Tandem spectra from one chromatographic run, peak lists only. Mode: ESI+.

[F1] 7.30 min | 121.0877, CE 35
74.079 100
121.088 30

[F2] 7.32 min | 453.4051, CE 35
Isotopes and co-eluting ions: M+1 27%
116.071 100
70.066 23
117.074 3

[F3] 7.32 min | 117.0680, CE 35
70.066 100
71.069 16
72.082 3

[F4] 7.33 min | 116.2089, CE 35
70.066 100
71.069 3

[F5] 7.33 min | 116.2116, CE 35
70.066 100
71.069 2

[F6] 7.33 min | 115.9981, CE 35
70.066 100

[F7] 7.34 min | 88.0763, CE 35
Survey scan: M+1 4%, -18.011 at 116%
88.076 100
70.066 2
72.045 1
64.019 1

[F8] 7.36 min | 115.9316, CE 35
70.066 100

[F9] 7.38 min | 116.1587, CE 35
70.066 100
71.069 3

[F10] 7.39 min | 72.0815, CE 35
55.055 100
72.082 87
57.058 33
56.050 9
70.066 3
53.039 3
56.058 2

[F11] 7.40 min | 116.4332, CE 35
70.066 100
71.069 3

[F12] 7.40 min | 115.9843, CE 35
70.066 100

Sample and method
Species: Bacteroides fragilis
Mass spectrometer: Thermo Q-Exactive HF
Time: 24 h
Material: microbial cells
Method: HILIC-HRMS
Treatment: 13C-labelled inulin tracer
Strain: ATCC 25285
Title: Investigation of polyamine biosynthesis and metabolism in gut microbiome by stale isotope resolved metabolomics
